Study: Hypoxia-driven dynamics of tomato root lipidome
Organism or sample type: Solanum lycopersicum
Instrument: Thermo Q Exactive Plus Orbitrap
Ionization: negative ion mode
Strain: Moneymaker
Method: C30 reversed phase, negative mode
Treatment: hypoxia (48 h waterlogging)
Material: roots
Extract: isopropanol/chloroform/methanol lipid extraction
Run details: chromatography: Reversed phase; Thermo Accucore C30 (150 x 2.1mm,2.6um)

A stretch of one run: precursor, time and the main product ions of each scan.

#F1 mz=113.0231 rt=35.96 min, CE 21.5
(59.0487,21)
(68.9943,999)

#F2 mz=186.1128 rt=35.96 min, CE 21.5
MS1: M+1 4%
(55.9481,19)
(112.9841,34)
(125.0959,537)
(126.0981,17)
(142.8970,144)
(143.0702,25)
(158.8919,211)
(169.0863,20)
(186.1127,999)

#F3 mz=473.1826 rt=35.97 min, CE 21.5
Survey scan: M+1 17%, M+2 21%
(65.9237,29)
(68.9943,122)
(69.9467,108)
(69.9509,224)
(70.0152,32)
(112.9842,999)
(445.0110,39)
(468.2239,36)

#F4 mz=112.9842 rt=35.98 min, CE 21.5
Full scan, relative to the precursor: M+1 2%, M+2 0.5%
(59.0487,22)
(68.9942,999)
(69.0304,17)
(69.0346,39)
(112.9842,93)

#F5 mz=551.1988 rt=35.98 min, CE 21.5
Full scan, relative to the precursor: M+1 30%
(68.9942,104)
(112.9842,999)

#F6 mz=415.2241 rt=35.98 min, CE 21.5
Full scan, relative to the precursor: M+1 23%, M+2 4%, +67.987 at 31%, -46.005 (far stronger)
(67.0521,586)
(112.9843,999)
(145.9308,660)
(248.8605,714)
(383.9086,776)

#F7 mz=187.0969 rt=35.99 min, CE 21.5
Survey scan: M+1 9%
(54.9991,11)
(99.9244,38)
(112.9841,14)
(115.9193,36)
(116.9273,14)
(125.0958,472)
(126.0993,36)
(142.8972,121)
(143.0704,25)
(143.8977,183)
(158.8919,165)
(159.8929,250)
(169.0495,13)
(169.0855,18)
(187.0969,999)

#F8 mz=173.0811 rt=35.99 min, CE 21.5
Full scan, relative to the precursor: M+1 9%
(59.0122,55)
(76.9575,42)
(78.9531,78)
(85.9674,22)
(89.0230,23)
(95.0236,22)
(104.9520,31)
(111.0802,545)
(112.9846,140)
(127.1116,39)
(129.0547,53)
(129.0908,74)
(129.8780,25)
(155.0698,29)
(156.8933,43)
(173.0810,999)

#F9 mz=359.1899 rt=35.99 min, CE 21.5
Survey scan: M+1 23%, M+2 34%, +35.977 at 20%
(68.9761,999)
(68.9803,402)
(94.9575,55)
(112.9842,164)
(207.7878,54)
(233.1656,193)
(239.2588,54)
(273.0000,49)
(295.1824,87)

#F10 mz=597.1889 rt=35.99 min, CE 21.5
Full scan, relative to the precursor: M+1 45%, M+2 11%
(100.9322,169)
(101.0981,28)
(112.9844,165)
(115.9194,431)
(158.9745,999)
(199.8979,29)
(322.6504,27)
(483.3247,25)
(505.4990,37)
(542.2225,33)

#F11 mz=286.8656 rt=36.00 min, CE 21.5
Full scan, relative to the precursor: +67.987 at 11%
(112.9841,185)
(160.8880,137)
(254.8752,999)

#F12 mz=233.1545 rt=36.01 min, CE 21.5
(83.0488,15)
(100.9248,23)
(112.9842,78)
(116.9192,16)
(120.0807,13)
(137.0033,17)
(138.9989,260)
(157.8844,75)
(158.8842,39)
(158.8929,43)
(159.0660,16)
(159.8929,90)
(175.8897,15)
(180.9940,11)
(187.9372,16)
(188.9422,87)
(200.8658,46)
(200.9393,270)
(201.8645,40)
(201.9403,289)
(205.9629,11)
(233.1521,999)

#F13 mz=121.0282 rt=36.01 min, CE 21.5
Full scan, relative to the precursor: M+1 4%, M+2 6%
(58.5819,18)
(60.1586,19)
(63.6405,18)
(68.8285,17)
(70.2815,79)
(70.2858,75)
(94.0284,53)
(114.4914,20)
(116.3884,21)
(121.0282,999)

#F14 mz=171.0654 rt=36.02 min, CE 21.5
(68.9942,157)
(74.9603,448)
(76.9561,526)
(102.9553,141)
(109.0646,164)
(112.9841,999)
(127.0751,895)
(127.1114,118)
(171.0653,477)

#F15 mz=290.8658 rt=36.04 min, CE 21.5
(112.9845,17)
(137.9698,13)
(164.8880,89)
(258.8757,999)
(286.8907,15)
(290.8658,30)

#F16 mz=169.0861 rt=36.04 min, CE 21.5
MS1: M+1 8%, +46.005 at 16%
(71.0486,102)
(97.0646,59)
(123.0796,32)
(125.0597,81)
(125.0959,999)
(141.0905,40)
(144.0243,27)
(169.0859,469)

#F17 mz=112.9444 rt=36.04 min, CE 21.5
(59.0487,20)
(68.9942,999)

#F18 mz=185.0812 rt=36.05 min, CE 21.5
(70.0457,470)
(108.1370,44)
(123.0802,56)
(125.0960,220)
(140.8987,726)
(141.0908,551)
(156.8938,999)
(185.0811,404)

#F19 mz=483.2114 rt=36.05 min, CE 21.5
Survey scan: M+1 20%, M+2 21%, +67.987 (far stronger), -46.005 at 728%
(100.9321,232)
(112.9840,694)
(115.9191,472)
(158.9743,999)
(176.2070,145)
(199.8510,153)
(287.3286,161)

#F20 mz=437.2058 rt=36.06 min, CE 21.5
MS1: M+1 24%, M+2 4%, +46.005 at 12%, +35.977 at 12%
(68.9942,105)
(112.9842,999)

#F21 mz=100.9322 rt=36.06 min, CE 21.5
(57.0332,34)
(80.9196,22)
(100.9322,999)

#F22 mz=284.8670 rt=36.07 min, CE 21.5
(57.0098,25)
(112.9844,118)
(158.8895,94)
(225.8574,23)
(252.8770,999)
(252.8988,18)
(284.8661,43)

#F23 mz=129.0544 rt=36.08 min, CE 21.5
(57.0661,173)
(61.9868,297)
(85.0280,999)
(93.0894,187)
(101.0231,244)
(129.0539,279)

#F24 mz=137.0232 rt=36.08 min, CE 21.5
(93.0330,999)
(93.0442,283)
(108.0202,349)
(137.0229,984)

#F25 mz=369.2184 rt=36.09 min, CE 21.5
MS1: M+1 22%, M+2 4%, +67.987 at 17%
(232.9867,209)
(233.1660,589)
(295.1819,999)

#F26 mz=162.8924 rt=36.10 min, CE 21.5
(91.0210,16)
(93.0169,10)
(96.0427,11)
(118.9913,23)
(119.0490,42)
(125.8725,12)
(135.0444,13)
(162.8925,999)

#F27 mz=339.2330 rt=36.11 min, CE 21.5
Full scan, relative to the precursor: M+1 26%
(163.1114,41)
(339.2329,999)

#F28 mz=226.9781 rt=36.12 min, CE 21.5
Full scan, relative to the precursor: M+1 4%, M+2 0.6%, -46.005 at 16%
(68.9942,77)
(112.9842,999)
(158.9749,11)

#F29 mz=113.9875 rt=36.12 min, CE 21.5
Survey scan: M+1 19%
(57.0329,32)
(59.0486,44)
(68.9942,999)
(69.9976,798)
(97.9296,23)
(113.9875,176)

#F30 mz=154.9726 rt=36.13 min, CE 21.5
(58.9899,112)
(60.9856,269)
(68.9942,173)
(101.0371,26)
(111.0435,22)
(111.0803,23)
(112.9842,999)
(154.9726,26)

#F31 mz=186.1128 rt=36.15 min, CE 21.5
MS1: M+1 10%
(56.9247,20)
(99.9244,17)
(112.9841,38)
(125.0959,646)
(142.8968,132)
(158.8920,230)
(186.1127,999)

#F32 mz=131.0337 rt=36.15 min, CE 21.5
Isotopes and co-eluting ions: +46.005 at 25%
(85.0644,383)
(87.0437,999)
(113.0233,143)
(113.9249,278)
(131.0337,635)

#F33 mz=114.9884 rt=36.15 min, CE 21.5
(68.9942,999)
(70.9059,186)
(70.9092,65)
(71.0124,97)
(71.0486,62)
(73.0348,30)
(97.9297,58)
(99.9244,332)
(114.9888,93)

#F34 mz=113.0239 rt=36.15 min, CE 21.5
(59.0487,20)
(68.9942,999)

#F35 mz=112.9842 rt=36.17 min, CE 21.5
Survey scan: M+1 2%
(59.0488,23)
(68.9942,999)
(69.0304,24)
(69.0347,30)
(112.9842,93)

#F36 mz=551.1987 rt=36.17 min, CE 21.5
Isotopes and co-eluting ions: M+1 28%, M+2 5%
(68.9942,108)
(112.9842,999)

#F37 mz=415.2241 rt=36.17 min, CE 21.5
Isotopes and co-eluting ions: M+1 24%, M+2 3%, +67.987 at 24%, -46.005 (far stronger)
(112.9842,999)
(145.1199,655)
(212.9094,673)
(377.0583,668)

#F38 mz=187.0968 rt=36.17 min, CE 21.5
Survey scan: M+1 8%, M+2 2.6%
(51.9158,11)
(56.9411,10)
(59.0124,29)
(74.0678,11)
(99.9243,44)
(100.9326,12)
(115.9193,40)
(125.0959,516)
(126.0991,20)
(141.1274,17)
(142.8970,126)
(143.0705,23)
(143.1060,18)
(143.8977,145)
(151.9964,13)
(158.8919,218)
(159.8928,272)
(187.0969,999)

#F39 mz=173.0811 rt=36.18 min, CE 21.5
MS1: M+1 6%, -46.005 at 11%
(59.0122,50)
(60.9424,21)
(68.9773,667)
(76.9574,38)
(78.9531,77)
(111.0438,39)
(111.0802,508)
(112.0835,32)
(112.9840,151)
(127.1118,34)
(129.0909,70)
(129.8779,32)
(132.0933,28)
(155.8860,40)
(156.8938,66)
(173.0809,999)

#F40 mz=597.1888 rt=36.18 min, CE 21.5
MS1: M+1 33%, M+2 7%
(100.9322,160)
(112.9844,138)
(115.9193,424)
(158.9744,999)
(247.9348,21)
(463.0072,21)

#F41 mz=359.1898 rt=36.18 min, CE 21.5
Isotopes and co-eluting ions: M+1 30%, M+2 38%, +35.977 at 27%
(59.8483,114)
(62.3909,113)
(70.4166,999)
(111.3554,125)
(112.9840,457)
(136.6167,133)
(141.4328,144)
(175.8888,142)
(233.1659,659)

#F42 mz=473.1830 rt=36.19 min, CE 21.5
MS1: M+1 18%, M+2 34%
(68.9940,63)
(70.5989,91)
(70.6031,145)
(71.0233,35)
(112.9842,999)
(144.4169,33)
(268.6765,50)

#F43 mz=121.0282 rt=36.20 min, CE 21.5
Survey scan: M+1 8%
(70.1694,59)
(70.1737,123)
(74.4564,22)
(94.0284,55)
(115.1498,21)
(121.0282,999)

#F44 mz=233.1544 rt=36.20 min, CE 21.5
(71.0253,36)
(71.0297,38)
(97.0642,14)
(100.9244,19)
(112.9842,93)
(116.9194,13)
(138.9987,296)
(143.1674,11)
(157.8842,89)
(158.8828,32)
(158.8921,83)
(159.0653,21)
(159.8925,95)
(176.9409,26)
(188.9424,82)
(189.9398,15)
(200.8651,38)
(200.9394,304)
(201.8638,34)
(201.9403,316)
(233.1549,999)

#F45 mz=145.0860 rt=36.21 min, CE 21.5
(83.0487,359)
(85.0167,44)
(99.0799,230)
(99.9236,50)
(100.9323,406)
(101.0594,461)
(115.9194,999)
(116.9198,95)
(127.0381,59)
(145.0858,354)

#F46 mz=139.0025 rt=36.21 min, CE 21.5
(96.9586,781)
(111.0075,658)
(139.0043,999)

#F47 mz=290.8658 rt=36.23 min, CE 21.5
(97.0843,13)
(112.9842,24)
(132.0033,14)
(164.8878,125)
(196.9618,12)
(251.9835,12)
(258.8475,27)
(258.8757,999)
(258.9037,29)
(290.8669,23)

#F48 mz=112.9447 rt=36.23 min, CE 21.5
(59.0487,23)
(68.9942,999)

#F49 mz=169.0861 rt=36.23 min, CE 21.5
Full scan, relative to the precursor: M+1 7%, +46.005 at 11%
(61.8868,29)
(69.0330,34)
(71.0487,104)
(83.0488,32)
(97.0645,44)
(123.0804,44)
(125.0597,73)
(125.0959,999)
(169.0860,436)

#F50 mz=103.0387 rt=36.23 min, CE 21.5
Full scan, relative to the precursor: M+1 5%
(57.0331,999)
(59.0487,265)
(64.9552,41)
(103.0389,240)

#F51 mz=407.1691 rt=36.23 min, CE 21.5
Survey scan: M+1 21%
(68.9942,88)
(70.9964,155)
(112.9842,999)
(195.1113,24)

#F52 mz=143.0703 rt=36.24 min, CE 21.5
(54.0534,714)
(113.9253,999)
(114.8479,882)
(143.0704,860)

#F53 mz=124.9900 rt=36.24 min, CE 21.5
(96.9586,999)
(124.9900,826)

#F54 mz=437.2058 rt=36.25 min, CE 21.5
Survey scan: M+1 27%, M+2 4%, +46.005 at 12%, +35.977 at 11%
(68.9942,97)
(112.9842,999)

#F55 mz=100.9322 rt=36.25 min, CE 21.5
(67.9958,23)
(100.9321,999)

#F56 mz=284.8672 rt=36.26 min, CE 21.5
(104.9280,21)
(112.9844,118)
(123.0252,21)
(124.9410,22)
(158.8895,96)
(252.8771,999)
(252.8985,15)
(284.8667,30)

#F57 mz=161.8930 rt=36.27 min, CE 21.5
(65.0743,35)
(82.0200,27)
(118.0284,37)
(119.0488,37)
(123.8955,27)
(125.8719,87)
(134.0593,29)
(161.8943,999)

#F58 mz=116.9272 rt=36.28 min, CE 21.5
(73.0280,43)
(99.9243,107)
(100.9245,10)
(116.9272,999)

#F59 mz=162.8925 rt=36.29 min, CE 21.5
(91.0207,14)
(118.9913,30)
(119.0490,40)
(162.8925,999)

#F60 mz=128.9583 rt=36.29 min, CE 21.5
(85.0280,999)
(101.0229,296)

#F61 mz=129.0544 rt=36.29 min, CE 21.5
(52.9667,251)
(61.9866,326)
(85.0279,999)
(101.0231,291)
(108.9108,242)
(123.1391,277)
(129.0540,325)

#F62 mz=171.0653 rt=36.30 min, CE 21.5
(68.9939,107)
(74.9604,392)
(76.9561,528)
(102.9555,157)
(109.0647,125)
(112.9841,999)
(121.9453,63)
(127.0752,917)
(127.1119,135)
(171.0655,498)

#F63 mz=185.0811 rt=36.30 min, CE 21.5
(62.0926,44)
(123.0799,53)
(125.0958,183)
(138.8893,47)
(140.8987,757)
(141.0910,582)
(156.8938,999)
(185.0813,539)
